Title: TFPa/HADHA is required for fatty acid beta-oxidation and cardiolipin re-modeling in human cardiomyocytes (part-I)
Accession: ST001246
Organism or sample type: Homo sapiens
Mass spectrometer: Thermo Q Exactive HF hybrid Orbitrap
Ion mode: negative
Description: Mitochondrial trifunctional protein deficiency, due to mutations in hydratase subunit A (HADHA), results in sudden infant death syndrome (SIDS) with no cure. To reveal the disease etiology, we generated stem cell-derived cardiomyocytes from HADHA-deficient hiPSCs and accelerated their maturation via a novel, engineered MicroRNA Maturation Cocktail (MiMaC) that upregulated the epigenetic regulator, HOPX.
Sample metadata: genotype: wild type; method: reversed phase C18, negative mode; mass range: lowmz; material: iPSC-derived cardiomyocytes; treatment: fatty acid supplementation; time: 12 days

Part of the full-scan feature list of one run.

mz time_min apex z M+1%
121.9428 3.51 1.7e5 - -
397.3324 3.51 1.4e5 - -
423.3270 3.51 1.2e5 - -
328.9843 3.51 1.1e5 - -
232.9653 3.51 1.0e5 - -
122.0347 3.51 2.0e5 - -
212.0555 3.51 1.9e5 - -
425.3063 3.51 1.4e5 - -
208.3535 3.51 1.1e5 - -
112.9844 3.54 3.7e5 - -
121.0395 3.54 2.0e5 - -
276.9916 3.54 1.3e5 - -
222.9364 3.54 1.1e5 - -
635.4105 3.55 1.2e5 - -
215.9004 3.55 1.1e5 - -
607.4223 3.56 2.0e5 1 47
679.3181 3.56 2.0e5 - -
431.1393 3.56 1.2e5 - -
583.3772 3.56 1.2e5 - -
817.5041 3.57 5.0e5 1 50
443.2476 3.57 4.5e5 1 33
212.0556 3.57 2.5e5 - -
127.0001 3.58 9.8e5 - -
505.3910 3.58 9.0e5 1 33
134.0348 3.58 2.6e5 - -
491.3762 3.58 1.7e5 1 30
139.0059 3.58 1.5e5 - -
211.2277 3.58 1.5e5 - -
743.4864 3.59 2.3e5 1 42
655.4221 3.59 2.0e5 - -
742.5032 3.59 1.3e5 - -
117.0446 3.59 1.3e5 - -
212.0523 3.59 1.2e5 - -
102.9307 3.60 1.6e5 - -
638.4199 3.61 6.3e5 1 39
875.5075 3.61 1.6e5 1 61
851.4626 3.62 1.4e5 1 21
215.8972 3.62 1.4e5 - -
127.0001 3.63 9.2e5 - -
445.3536 3.63 3.1e5 - -
